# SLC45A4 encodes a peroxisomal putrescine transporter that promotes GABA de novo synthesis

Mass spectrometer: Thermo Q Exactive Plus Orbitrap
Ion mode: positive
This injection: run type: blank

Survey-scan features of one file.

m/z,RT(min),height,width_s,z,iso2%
111.039,2.04,6.0e4,9,-,-
378.248,2.05,2.1e6,216,1,-
406.279,2.05,1.9e6,14,1,3
193.143,2.05,8.1e5,14,1,-
163.075,2.05,7.7e5,229,1,-
360.180,2.05,7.3e5,26,1,-
239.127,2.05,7.1e5,239,1,-
388.211,2.05,5.0e5,15,1,-
322.185,2.05,4.3e5,13,1,-
284.185,2.05,3.4e5,16,-,-
210.169,2.05,3.3e5,12,-,-
332.148,2.05,2.9e5,228,1,-
308.279,2.05,2.3e5,55,-,-
436.341,2.05,1.8e5,17,-,-
157.083,2.05,1.7e5,8,-,-
315.122,2.05,1.6e5,219,-,-
336.310,2.05,1.2e5,15,-,-
326.253,2.05,1.1e5,18,-,-
416.372,2.05,1.1e5,18,1,-
117.091,2.05,1.0e5,15,-,-
105.034,2.05,9.4e4,221,-,-
273.253,2.05,9.2e4,13,-,-
247.884,2.05,8.8e4,9,-,-
256.154,2.05,8.5e4,33,-,-
291.252,2.05,7.8e4,24,-,-
324.216,2.05,7.2e4,15,-,-
278.131,2.05,7.1e4,24,-,-
306.263,2.05,6.9e4,14,-,-
118.065,2.05,6.4e4,26,-,-
99.092,2.05,6.2e4,72,-,-
279.969,2.05,5.9e4,14,-,-
266.196,2.05,5.7e4,16,-,-
252.216,2.05,5.4e4,8,-,-
280.211,2.05,5.3e4,10,-,-
249.205,2.05,5.3e4,19,-,-
114.091,2.06,3.4e6,8,1,-
361.221,2.06,1.5e6,214,1,3
238.201,2.06,5.6e5,10,1,-
343.153,2.06,4.0e5,222,-,-
228.195,2.06,3.8e5,215,1,-
294.154,2.06,3.6e5,213,1,-
431.383,2.06,2.8e5,15,1,-
224.186,2.06,1.8e5,15,-,-
158.154,2.06,1.4e5,14,-,-
296.242,2.06,1.3e5,11,-,-
310.222,2.06,1.2e5,19,-,-
381.253,2.06,1.2e5,31,1,-
235.153,2.06,1.1e5,16,-,-
259.153,2.06,1.1e5,25,-,-
101.060,2.06,9.7e4,15,-,-
252.180,2.06,7.8e4,13,-,-
208.154,2.06,6.6e4,14,-,-
183.078,2.06,6.0e4,8,-,-
262.164,2.06,5.3e4,20,-,-
107.967,2.06,3.7e5,11,-,-
207.159,2.06,1.6e5,15,-,-
192.138,2.06,1.5e5,14,-,-
309.226,2.06,1.3e5,18,-,-
165.112,2.06,1.1e5,8,-,-
207.017,2.06,9.4e4,4,-,-
194.997,2.06,9.3e4,4,-,-
191.164,2.06,7.2e4,14,-,-
178.986,2.06,6.6e4,3,-,-
324.274,2.06,6.6e4,23,-,-
352.305,2.06,5.8e4,22,-,-
268.211,2.06,5.7e4,15,-,-
172.133,2.06,5.4e4,17,-,-
301.211,2.06,5.2e4,216,-,-
204.995,2.07,1.8e6,26,1,55
208.990,2.07,6.5e5,25,-,-
277.128,2.07,5.1e5,215,-,-
184.003,2.07,4.4e5,15,-,-
215.125,2.07,3.5e5,21,1,-
163.968,2.07,2.9e5,33,-,-
225.029,2.07,2.5e5,14,-,-
193.002,2.07,2.4e5,4,-,-
165.965,2.07,1.7e5,29,1,66
102.034,2.07,1.3e5,8,-,-
124.076,2.07,1.3e5,9,-,-
329.243,2.07,1.1e5,16,-,-
252.188,2.07,1.0e5,17,-,-
191.127,2.07,8.9e4,17,-,-
122.096,2.07,8.5e4,10,-,-
293.195,2.07,8.0e4,19,-,-
214.983,2.07,7.9e4,4,-,-
198.185,2.07,7.8e4,20,-,-
203.091,2.07,7.6e4,27,-,-
179.128,2.07,7.2e4,8,-,-
310.200,2.07,7.1e4,16,-,-
368.263,2.07,6.5e4,19,-,-
167.106,2.07,6.0e4,11,-,-
543.339,2.07,5.4e4,4,-,-
288.289,2.07,4.0e5,8,-,-
172.097,2.07,8.1e4,4,-,-
316.320,2.07,6.3e4,8,-,-
208.169,2.08,1.1e5,12,-,-
110.060,2.08,7.3e4,9,-,-
186.185,2.08,6.0e4,10,-,-
274.273,2.09,2.0e5,4,1,-
304.299,2.09,1.9e5,4,1,-
332.330,2.09,1.8e5,4,-,-
326.377,2.09,1.5e5,4,1,-
168.102,2.09,1.0e5,8,-,-
186.221,2.09,8.7e4,4,-,-
258.279,2.09,7.6e4,4,-,-
272.294,2.09,6.4e4,4,-,-
200.200,2.09,8.9e5,4,1,-
219.174,2.09,6.3e5,4,1,-
228.232,2.09,3.4e5,7,1,-
244.263,2.09,3.0e5,4,1,-
312.362,2.09,2.2e5,4,1,-
89.071,2.09,1.7e5,8,-,-
284.330,2.09,1.5e5,4,1,-
304.284,2.09,1.5e5,5,-,-
290.268,2.09,1.2e5,4,-,-
214.252,2.09,1.1e5,4,-,-
158.190,2.09,1.1e5,4,-,-
327.349,2.09,1.0e5,5,2,-
298.346,2.09,7.9e4,4,-,-
289.292,2.09,7.0e4,8,-,-
130.159,2.10,9.0e5,4,1,-
239.148,2.10,5.0e5,4,-,-
152.107,2.10,4.8e5,4,1,-
230.247,2.10,2.8e5,4,1,-
156.138,2.10,2.8e5,5,1,-
300.201,2.10,2.6e5,4,-,-
284.206,2.10,1.8e5,4,-,-
174.149,2.10,1.0e5,5,-,-
144.174,2.10,1.0e5,4,-,-
156.102,2.10,9.2e4,6,-,-
112.112,2.10,8.1e4,8,-,-
169.133,2.10,6.9e4,5,-,-
227.175,2.10,5.7e4,4,-,-
155.118,2.10,5.5e4,6,-,-
246.242,2.10,5.3e4,4,-,-
195.122,2.10,2.7e6,5,1,1
240.180,2.10,9.2e5,5,1,-
217.104,2.10,7.0e5,4,1,-
138.091,2.10,9.8e4,5,-,-
155.154,2.10,5.9e4,14,-,-
432.280,2.10,5.5e4,5,-,-
283.174,2.10,5.4e4,3,-,-
212.149,2.11,5.1e5,5,1,-
256.175,2.11,4.7e5,5,1,-
344.227,2.11,1.5e5,5,-,-
388.253,2.11,8.3e4,5,-,-
170.117,2.11,6.0e4,45,-,-
224.979,2.12,1.8e5,88,-,-
261.130,2.12,9.3e4,5,-,-
133.086,2.13,8.0e4,8,-,-
151.096,2.13,1.4e6,7,1,-
173.078,2.13,8.7e5,7,1,-
196.154,2.13,7.8e5,6,1,-
168.123,2.13,6.7e5,7,1,-
89.060,2.13,1.0e5,9,-,-
302.973,2.13,7.8e4,16,-,-
130.086,2.13,7.0e4,22,-,-
129.052,2.17,6.4e4,7,-,-
296.956,2.17,6.0e4,59,-,-
344.984,2.18,1.0e5,23,-,-
147.168,2.18,1.0e5,53,-,-
320.895,2.19,6.0e4,37,-,-
166.667,2.19,7.5e4,20,-,-
129.139,2.19,7.3e4,39,-,-
146.165,2.20,1.3e6,53,-,-
247.003,2.21,1.7e5,44,-,-
420.970,2.21,1.6e5,39,-,-
181.982,2.21,5.3e4,40,-,-
379.993,2.22,1.5e5,61,-,-
322.989,2.22,8.3e4,66,-,-
263.984,2.22,5.9e4,26,-,-
338.967,2.22,4.2e5,64,1,-
404.992,2.24,5.4e4,32,-,-
241.049,2.28,1.2e6,176,-,-
496.956,2.29,8.0e4,62,-,-
218.033,2.30,2.3e5,174,-,-
455.979,2.30,6.4e4,131,-,-
217.106,2.32,1.1e5,1,-,-
200.023,2.33,2.2e6,176,-,-
298.994,2.33,6.7e4,154,-,-
339.017,2.34,2.9e5,170,-,-
364.016,2.34,7.1e4,65,-,-
260.044,2.39,5.2e4,163,-,-
382.968,2.42,6.1e4,67,-,-
256.964,2.43,1.0e5,164,-,-
176.996,2.48,7.6e4,175,-,-
201.026,2.53,1.5e5,172,-,-
297.990,2.54,6.3e5,172,-,-
158.996,2.54,1.2e5,167,-,-
242.052,2.56,1.1e5,174,-,-
204.016,2.57,6.1e4,171,-,-
175.001,2.66,1.8e5,177,-,-
315.963,2.71,7.0e4,156,-,-
136.062,2.71,1.8e5,11,-,-
340.996,2.72,1.0e5,174,-,-
299.970,2.74,1.3e5,175,-,-
419.274,2.96,1.4e5,135,-,-
554.904,2.96,6.4e4,14,-,-
114.066,2.97,7.2e4,8,-,-
554.904,3.07,5.4e4,7,-,-
